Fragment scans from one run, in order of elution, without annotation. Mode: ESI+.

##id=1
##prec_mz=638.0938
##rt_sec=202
# peak_mz Int.
102.0491 32
104.0614 20
114.0511 26
116.0542 10
132.0638 183
138.0506 12
160.0639 63
161.0560 12
292.8429 11
293.0984 999
294.1013 120
304.0412 14
345.0391 13
347.0165 76
347.8607 11
349.0065 11
590.9744 15

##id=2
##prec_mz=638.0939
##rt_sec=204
# peak_mz Int.
114.0550 42
132.0592 147
133.0657 16
160.0562 58
161.0640 33
292.7086 11
293.0996 999
293.7242 19
294.1065 203
295.0894 48
346.0045 32
347.0122 89
349.0652 11
524.8524 19
576.1599 17

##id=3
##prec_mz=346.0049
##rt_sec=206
# peak_mz Int.
95.0553 58
96.0578 52
96.9604 54
97.0723 119
98.0845 109
99.0881 129
100.9574 66
111.1057 75
112.0982 568
113.0989 111
115.9761 40
131.0398 57
136.0556 25
148.0069 51
155.0252 44
155.9975 59
158.0104 61
165.0004 28
170.0514 47
194.0303 73
211.0876 37
256.0398 68
258.0304 274
259.0541 111
261.0089 44
262.0616 51
285.0185 50
299.0572 57
301.6984 29
302.0177 999
303.0195 361
304.0249 48
305.7560 39
317.6542 25
344.0121 25
346.0088 152

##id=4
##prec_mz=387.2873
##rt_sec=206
# peak_mz Int.
95.0800 131
97.0569 288
98.8579 111
107.0852 192
109.0634 237
111.0332 161
121.0634 156
147.1058 222
271.2101 187
272.1949 207
284.0026 50
290.9180 212
309.9117 197
312.2595 96
332.0485 81
344.0595 187
347.0121 222
355.0319 282
375.8838 242
387.2921 999

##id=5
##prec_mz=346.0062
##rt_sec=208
# peak_mz Int.
89.9352 56
90.9476 58
96.9535 76
97.0710 387
99.0867 146
100.1035 75
101.9414 58
102.9432 46
111.0915 365
111.9891 58
112.0945 635
112.9797 63
113.0991 215
115.9846 85
116.9977 63
117.9648 46
120.9076 35
128.9509 66
130.9575 52
133.9815 64
141.9410 58
143.0068 59
144.9990 40
148.9688 81
150.9853 92
153.0087 61
177.0322 70
186.0371 46
258.0316 359
259.8791 32
262.3082 34
300.0222 157
302.0195 999
303.0204 271
304.0107 46
346.0067 61

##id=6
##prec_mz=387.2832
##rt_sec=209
# peak_mz Int.
95.0797 638
97.0594 947
99.0736 638
123.1579 155
175.0280 241
271.1961 724
273.9666 155
289.2030 568
295.7039 379
335.0329 448
341.9965 551
346.8535 224
347.2258 413
355.0266 620
375.0163 999

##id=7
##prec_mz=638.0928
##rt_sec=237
# peak_mz Int.
102.0539 18
113.1088 19
114.0523 47
115.1180 19
116.0609 18
132.0648 193
160.0540 65
187.0885 15
292.8753 19
292.9605 17
293.0968 999
294.1007 158
295.1030 11
297.1981 13
345.0334 16
346.0128 40
347.0218 50
349.0150 20
427.7819 24
473.1550 11
512.9540 11
563.1506 17

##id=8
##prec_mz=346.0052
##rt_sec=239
# peak_mz Int.
95.0509 133
97.0662 193
98.0725 140
99.0850 154
100.0927 71
101.9639 119
102.0511 14
102.9635 56
111.0903 230
112.0981 534
113.0914 32
114.1176 43
114.9940 15
116.0004 42
116.9790 49
117.9642 64
133.0231 29
133.9836 68
134.9921 63
143.0011 49
148.0141 42
172.0554 73
243.0044 49
258.0226 275
279.0930 17
300.0213 75
301.8257 24
302.0203 999
303.0337 113
309.3435 21
346.0071 141

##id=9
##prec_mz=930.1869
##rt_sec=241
# peak_mz Int.
136.0951 191
234.1435 53
240.1885 118
291.7675 33
293.0991 296
293.7975 39
294.1003 414
295.1568 243
317.1046 296
346.3406 105
347.1036 112
348.0435 256
374.1279 164
417.2277 72
449.1039 131
606.9778 230
607.8466 197
633.9572 191
638.1360 210
639.1011 999
639.3784 92
640.1088 552
641.1230 250
737.0172 171
763.9547 164

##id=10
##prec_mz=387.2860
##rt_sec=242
# peak_mz Int.
97.0602 525
98.0506 383
99.0168 183
105.9413 142
109.0703 999
112.0966 400
119.0795 383
271.2040 641
272.1943 225
280.9607 50
289.2142 100
290.2064 300
310.0032 100
324.2770 58
342.9750 83
360.9091 441
371.0529 341

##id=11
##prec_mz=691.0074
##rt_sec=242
# peak_mz Int.
57.9589 303
99.0738 250
112.1069 61
113.1039 659
117.0244 318
258.7175 68
258.8058 91
286.0512 310
301.0202 159
302.0327 469
304.0242 257
346.0054 620
347.0075 204
349.1207 310
362.9272 250
428.6996 295
455.0429 166
472.1594 303
483.0670 182
551.8870 174
559.0093 280
587.2908 129
591.2613 76
591.9510 235
600.5239 91
603.0349 575
604.0385 711
605.0295 212
646.0227 212
646.4541 106
647.0076 999
647.6057 98
647.9902 295
648.9633 189
687.2391 159
691.0112 356

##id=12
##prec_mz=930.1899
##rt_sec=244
# peak_mz Int.
293.0926 999
293.2474 99
293.7196 88
295.0953 425
297.0056 44
304.0299 182
345.2598 39
347.0358 248
349.1241 116
489.4623 50
499.9841 33
636.5092 33
638.0810 177
639.0991 254
640.0637 337
641.1140 121
718.3190 77
911.8754 226

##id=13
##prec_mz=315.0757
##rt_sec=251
# peak_mz Int.
99.0849 999
313.3568 610

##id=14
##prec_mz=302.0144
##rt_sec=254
# peak_mz Int.
102.0847 999
256.8659 528

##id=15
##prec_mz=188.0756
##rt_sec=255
# peak_mz Int.
99.0609 164
102.0514 909
115.0534 999
115.8459 49
116.0513 238
117.0609 255
117.9016 33
118.0632 995
130.1618 136
143.9810 33

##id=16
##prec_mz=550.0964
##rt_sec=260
# peak_mz Int.
112.1060 149
113.1280 203
118.0657 280
119.0847 194
146.0610 316
206.0845 90
302.0048 547
307.2169 41
343.0066 122
345.8676 104
346.0085 859
347.0114 999
368.0104 145
383.9368 45
473.9764 122

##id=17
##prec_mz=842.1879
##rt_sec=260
# peak_mz Int.
292.8982 61
293.1060 999
293.7023 57
293.8411 81
294.0997 101
295.1146 74
346.0903 67
347.0136 195
348.0374 128
349.0175 84
351.0128 81
358.9801 30
453.8505 47
638.0877 326
638.8069 17
639.0862 330
639.3057 40
640.1106 215
773.0819 151
837.9625 37

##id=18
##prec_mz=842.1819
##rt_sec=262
# peak_mz Int.
172.0101 106
292.7313 111
293.1010 999
293.7630 68
294.0957 241
295.1112 169
300.0884 121
305.2335 106
342.0404 97
345.2227 87
347.0228 376
357.0370 169
602.7798 193
610.5418 121
624.0776 116
632.9176 159
638.0957 357
639.0989 521
640.2806 43
647.1138 58
692.0281 101
837.9059 116

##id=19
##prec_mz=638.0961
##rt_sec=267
# peak_mz Int.
102.0492 18
114.0658 23
130.0560 18
132.0588 122
136.0609 11
172.1019 12
292.8179 16
293.0959 999
293.8397 14
294.1026 106
295.1329 27
303.0206 19
337.0590 14
345.0226 20
346.0188 38
347.0136 48
347.1437 11
348.0450 16
471.9745 15
528.7852 19
554.0797 11

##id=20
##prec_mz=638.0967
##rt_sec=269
# peak_mz Int.
102.0715 35
113.1042 58
114.0509 57
115.0563 26
115.9726 15
132.0636 172
133.0318 15
160.0582 104
177.1117 14
204.2061 27
257.0017 26
292.7201 17
292.8876 15
292.9908 20
293.0992 999
294.1017 142
295.0869 34
296.7334 11
296.8079 14
303.0225 11
305.0887 13
327.9936 27
344.0281 20
346.0013 36
346.7161 13
347.0150 24
348.0111 23
349.0102 27
353.0146 21
389.8329 11
542.3086 21
605.0179 22
635.0043 28

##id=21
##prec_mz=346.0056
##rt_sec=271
# peak_mz Int.
97.0114 65
97.0683 334
98.0815 121
99.0854 244
99.9622 106
101.1042 47
101.9548 141
110.1304 80
111.0995 170
112.0947 999
112.9841 88
113.1066 149
113.9786 74
114.9734 113
115.9752 133
134.9775 35
145.9952 72
146.9917 151
154.9849 84
228.0010 74
243.0232 70
256.0443 78
258.0227 434
284.0318 72
300.0075 96
301.0197 65
301.8462 45
302.0212 829
302.8892 23
303.0148 205
303.3728 47
304.0334 68
306.0958 33
330.1568 49
344.0164 102

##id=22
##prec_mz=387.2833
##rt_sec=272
# peak_mz Int.
50.0060 102
97.0652 999
97.9396 68
109.0653 920
129.0479 488
133.0891 375
155.0786 159
269.8557 295
271.2125 363
272.8069 284
289.2094 511
303.6800 136
314.3589 102
337.0054 114
342.0034 670
362.9445 204
385.3078 284

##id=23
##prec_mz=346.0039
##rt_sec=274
# peak_mz Int.
94.8895 19
95.0585 104
96.9526 40
97.0666 251
99.0849 62
99.9833 87
110.0843 47
111.0880 560
111.9856 62
112.0980 731
113.1068 158
113.9520 81
115.9788 89
125.1571 34
125.9684 109
131.0016 70
149.0065 72
155.0174 23
162.9998 62
205.1722 79
221.1586 34
258.0266 460
259.0291 40
260.7363 17
261.1333 72
268.1344 72
272.9930 64
300.3650 21
300.9117 34
301.6960 45
302.0177 999
302.8286 26
303.0186 347
343.0531 51

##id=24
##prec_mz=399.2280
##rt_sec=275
# peak_mz Int.
112.1078 731
337.2152 999
342.2404 926
345.9854 658
359.9586 999
370.9532 463
392.9620 707
397.1321 146
397.2326 439

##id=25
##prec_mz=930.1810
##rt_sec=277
# peak_mz Int.
102.0617 265
120.8455 26
133.0560 151
292.9753 68
293.0945 999
294.1022 172
325.2548 57
347.0236 390
407.0991 187
466.2456 52
537.2275 68
612.7288 193
616.0958 182
637.4742 62
638.0903 333
638.7247 125
639.0845 250
640.1157 172
662.9745 213
712.0452 94
872.1517 125
926.9366 109

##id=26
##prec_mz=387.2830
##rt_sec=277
# peak_mz Int.
96.9923 68
97.0557 318
107.0756 237
109.0557 212
109.1480 80
110.0619 135
112.0982 119
271.2079 165
293.0199 212
302.0061 140
311.0415 165
331.0306 220
334.8141 203
370.0678 114
385.1795 76
387.2878 999

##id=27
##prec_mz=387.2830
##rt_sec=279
# peak_mz Int.
109.0565 506
121.0898 53
123.0750 260
140.9428 233
163.1369 300
226.8588 93
271.2023 999
272.2088 160
275.2937 93
287.7366 147
289.2143 520
294.7083 60
317.0822 53
345.6932 60
352.9693 67
385.2633 67

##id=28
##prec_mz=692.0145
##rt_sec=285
# peak_mz Int.
113.1283 211
132.0600 132
186.0099 100
216.8011 137
293.0963 307
300.0594 148
303.0384 375
337.0630 127
345.0120 254
346.0162 143
347.0128 333
350.9944 196
391.0371 227
400.2202 153
408.0371 180
434.0553 233
438.9958 201
489.0096 217
498.0739 180
516.7911 222
532.9990 106
560.0448 222
562.0424 148
584.9982 164
591.0116 169
596.8792 174
603.0067 270
604.9666 159
611.7978 127
621.1734 111
630.9963 222
647.0262 999
647.7385 106
648.0434 185
650.0442 153
692.0070 682

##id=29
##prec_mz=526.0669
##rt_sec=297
# peak_mz Int.
78.0520 90
95.0535 221
99.0800 61
106.0627 212
111.0862 254
112.1034 226
113.0965 90
140.9827 104
152.0457 52
259.0262 259
293.9702 151
302.0262 966
302.2180 57
303.0605 165
303.8125 57
318.8185 66
342.0000 174
345.7060 57
346.0106 999
346.7752 108
347.0090 768
347.7751 61
348.9947 160
356.4363 75
356.8035 42
360.2971 47
365.9579 52
377.9669 104
398.9764 203
410.9586 137
411.9545 160
417.0231 108
460.0066 122
488.8404 189
494.9417 221
495.8206 47

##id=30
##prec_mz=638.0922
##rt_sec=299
# peak_mz Int.
99.0874 39
113.1117 47
114.0588 56
131.9710 11
132.0689 101
160.0551 66
161.0584 25
263.8390 12
263.9460 32
286.9871 22
292.9427 20
293.0970 999
293.8602 20
294.0995 102
295.1008 29
346.0082 45
347.0172 111
347.2102 17
347.8584 10
348.0322 18
349.0134 13
391.0480 23
461.2902 11
480.8019 10
490.9199 26
507.0116 11
520.8642 11

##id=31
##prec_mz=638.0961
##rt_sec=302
# peak_mz Int.
113.1064 17
114.0641 27
132.0605 168
160.0598 40
258.8914 18
274.9702 21
279.0741 19
293.0957 999
294.1075 103
296.8856 12
303.0268 25
305.9269 23
346.0251 43
346.7923 11
347.0177 53
347.2593 11
379.9318 24
469.2201 20
530.0150 15
534.2537 19
543.9786 30
558.8170 15
565.0151 16
595.7619 12

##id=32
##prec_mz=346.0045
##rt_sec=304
# peak_mz Int.
97.0697 310
97.9628 59
98.0705 101
99.0987 70
102.0484 51
108.0745 66
111.0872 293
112.0142 40
112.0970 725
113.9866 72
114.9248 61
116.0689 109
125.9752 53
130.9940 72
131.9782 77
133.9796 46
139.1043 69
143.9870 86
145.9976 43
146.9560 78
148.9703 51
157.0019 147
158.9974 62
171.0280 75
172.9600 38
212.0896 74
230.0230 40
232.0303 42
258.0331 243
259.0354 135
266.2427 62
302.0193 999
302.1366 56
303.0355 90
311.1891 64
346.0056 181

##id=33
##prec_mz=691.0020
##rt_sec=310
# peak_mz Int.
98.0862 191
116.0673 174
132.0673 251
157.1006 275
213.0324 144
281.9362 150
287.9448 185
293.1373 155
297.1286 185
301.0322 215
303.0260 132
304.0326 413
307.0020 150
314.1142 120
323.9382 233
338.9814 203
346.0084 431
347.0096 161
349.9547 126
383.9836 209
394.9595 174
434.4285 108
453.9430 155
480.6784 78
505.0327 185
518.9684 132
536.1603 191
558.0478 257
576.3726 161
602.0339 120
603.0222 658
604.0851 126
646.3780 96
647.0295 999
648.0222 461
690.9977 305

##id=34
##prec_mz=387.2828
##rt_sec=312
# peak_mz Int.
96.9578 151
97.0575 999
109.0640 698
113.0784 493
119.0926 465
177.1152 219
253.1810 547
278.1049 246
323.9959 410
346.6769 123
352.1772 438

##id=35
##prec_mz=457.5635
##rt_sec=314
# peak_mz Int.
99.0957 199
102.0531 278
112.0870 182
152.1003 162
276.1647 460
294.0061 178
295.1101 158
323.1775 133
362.1586 129
371.2219 145
389.2518 999
390.2424 282
410.1635 137
421.2727 187
422.2285 158
427.1968 158
427.8314 149
429.2440 149
443.7060 158

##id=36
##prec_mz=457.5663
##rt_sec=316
# peak_mz Int.
102.0502 748
110.0842 357
112.0874 714
116.0618 415
125.0638 251
268.1316 367
276.1691 999
276.7442 193
277.1592 198
286.1603 232
288.1590 236
310.1250 193
317.0357 208
326.1351 217
361.0168 198
362.1554 251
369.1812 517
389.2499 946
390.2849 265
404.7124 236
413.7529 208
422.2157 251
438.1781 299
440.2125 285

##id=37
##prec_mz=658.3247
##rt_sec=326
# peak_mz Int.
52.0670 100
102.0579 112
105.0278 96
112.0620 173
120.0729 201
133.0751 108
270.1658 84
271.0802 177
278.9840 144
293.0959 373
303.0164 177
310.1341 140
312.1727 120
315.0833 999
316.0717 169
318.6971 84
320.1710 88
343.0109 72
345.0287 128
346.0118 177
351.8208 116
359.0137 156
369.0184 120
382.1346 165
396.2137 148
415.0248 84
524.0004 169
528.9633 156
549.2720 148
550.5137 245
567.2253 144
592.1364 100
615.9583 152
620.9752 120
655.3392 140
656.3845 80

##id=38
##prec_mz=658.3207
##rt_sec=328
# peak_mz Int.
110.0676 163
294.0871 108
302.0074 108
303.0741 33
303.3209 48
308.1749 126
314.9427 74
315.0744 999
318.1373 30
318.9667 67
334.1526 63
341.9993 89
366.9781 37
368.9958 282
422.2821 37
428.6734 48
445.7352 33
457.9827 123
462.9888 175
472.0138 89
481.1969 93
503.9301 59
510.4633 56
513.2462 126
514.7144 97
515.7102 48
527.7197 37
544.2353 108
572.0874 104
616.0749 126
617.0646 134
622.3294 160
631.3658 63
648.9523 115

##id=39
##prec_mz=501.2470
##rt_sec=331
# peak_mz Int.
98.0654 442
101.0660 662
104.0459 987
107.0527 453
115.0882 639
120.0874 535
127.0446 453
129.0999 976
130.0939 476
255.1015 523
259.0891 453
261.0859 767
268.1437 430
269.1436 965
276.1725 999
281.9698 476
308.1754 535
328.1392 453
330.1550 418
335.1845 476
346.0067 639
358.1379 535
372.2789 442
389.2452 418
390.2869 546
403.1992 628
410.1858 558
412.9359 442
414.7554 407
421.2432 500
422.2146 500
478.2555 418
488.2796 453
492.2407 558
498.2775 523

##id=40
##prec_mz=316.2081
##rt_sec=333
# peak_mz Int.
76.0505 15
93.0400 15
101.9554 12
102.0861 999
103.0928 31
105.0719 19
106.0472 14
108.0927 19
108.9555 14
109.8872 11
110.0628 18
115.0295 17
123.1155 76
151.1286 15
175.1416 15
257.0775 19
258.1666 15
280.1519 15
301.1253 23
316.2117 983

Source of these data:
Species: Homo sapiens
Acquired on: micrOTOF-Q II
Dataset: Study on the metabolomics and lipidomics approach of cells infected by SARS-CoV-2 virus
Keywords: mass spectrometry, metabolomics, lipidomics, SARS-CoV-2
Accession: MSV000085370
